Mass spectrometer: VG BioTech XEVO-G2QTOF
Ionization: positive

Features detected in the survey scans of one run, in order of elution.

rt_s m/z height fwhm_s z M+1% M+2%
386 680.415 1.4e2 3 - - -
386 453.282 1.2e2 3 - - -
387 443.313 5.8e2 4 - - -
387 405.275 3.7e2 5 1 27 -
387 442.302 2.4e2 3 - - -
387 127.040 2.1e2 4 - - -
387 255.208 1.8e2 5 - - -
387 535.293 3.3e2 6 - - -
387 609.281 3.1e2 2 - - -
387 184.983 2.0e2 2 - - -
387 393.309 1.8e2 4 - - -
387 233.192 1.3e2 2 - - -
387 782.421 1.3e2 2 - - -
387 405.279 3.6e2 2 - - -
387 305.248 1.7e2 2 - - -
387 625.256 1.4e2 2 - - -
387 169.121 1.4e2 4 - - -
388 767.394 1.6e2 2 - - -
388 516.196 1.5e2 2 - - -
388 169.973 1.2e2 2 - - -
388 188.959 1.9e2 3 - - -
388 285.222 1.6e2 2 - - -
388 782.395 3.8e2 4 - - -
388 109.098 1.2e2 2 - - -
388 158.957 4.6e2 3 - - -
388 803.330 3.8e2 4 - - -
388 442.309 2.0e2 3 - - -
388 625.238 1.4e2 1 - - -
389 288.234 1.3e2 3 - - -
389 803.318 3.6e2 4 1 36 -
389 691.384 2.4e2 5 - - -
389 535.285 2.2e2 5 - - -
389 255.217 1.8e2 2 - - -
389 607.252 1.7e2 3 - - -
389 783.398 1.4e2 5 1 55 -
389 525.281 1.3e2 3 - - -
389 765.365 4.2e2 2 1 48 -
389 706.345 1.9e2 3 - - -
389 293.214 1.5e2 3 - - -
389 610.274 1.4e2 3 - - -
389 441.304 3.9e2 3 - - -
389 707.352 2.2e2 2 - - -
389 265.156 1.6e2 2 - - -
389 268.171 1.5e2 3 - - -
390 534.349 3.9e2 3 - - -
390 171.107 2.6e2 2 - - -
390 455.285 2.4e2 6 - - -
390 171.991 1.4e2 4 - - -
390 752.394 1.3e2 4 - - -
390 804.336 1.2e2 3 - - -
390 288.244 1.2e2 3 - - -
390 440.296 4.8e2 3 - - -
390 177.056 2.6e2 3 - - -
390 294.196 2.0e2 4 - - -
390 505.286 1.6e2 6 - - -
390 691.365 4.5e2 3 1 26 -
390 426.306 3.9e2 4 - - -
390 527.242 3.3e2 2 1 24 -
390 707.368 2.5e2 4 - - -
390 768.410 2.1e2 2 - - -
390 231.050 1.9e2 6 - - -
390 295.224 1.2e2 3 - - -
391 751.390 3.4e2 3 - - -
391 789.352 1.7e2 2 - - -
391 121.101 1.6e2 4 - - -
392 269.226 4.2e2 4 - - -
392 265.164 3.5e2 2 - - -
392 277.216 2.4e2 5 - - -
392 143.070 2.2e2 6 - - -
392 311.198 3.9e2 3 1 28 -
392 487.262 3.0e2 2 - - -
392 488.278 2.2e2 2 - - -
392 184.985 2.2e2 4 - - -
392 535.233 1.9e2 2 - - -
392 277.211 1.8e2 3 - - -
392 553.241 1.5e2 4 - - -
392 467.247 1.4e2 6 - - -
392 437.275 2.4e2 1 - - -
392 488.294 2.1e2 4 - - -
392 203.181 1.5e2 3 - - -
392 525.271 4.4e2 4 1 20 -
392 130.966 2.4e2 4 - - -
392 186.980 2.0e2 2 - - -
392 444.323 1.2e2 6 - - -
393 283.166 3.4e2 5 - - -
393 171.148 2.4e2 4 - - -
393 186.956 2.3e2 6 - - -
393 153.129 2.0e2 4 - - -
393 533.326 1.2e2 3 - - -
393 110.020 3.1e2 5 - - -
393 433.231 2.3e2 3 - - -
393 271.241 1.2e2 4 - - -
395 609.262 3.6e2 5 - - -
395 504.293 2.2e2 3 - - -
395 532.333 1.9e2 4 - - -
395 283.179 1.7e2 5 - - -
395 147.930 1.6e2 5 - - -
395 285.177 1.5e2 4 - - -
395 469.275 1.4e2 3 - - -
395 158.961 5.6e2 18 - - -
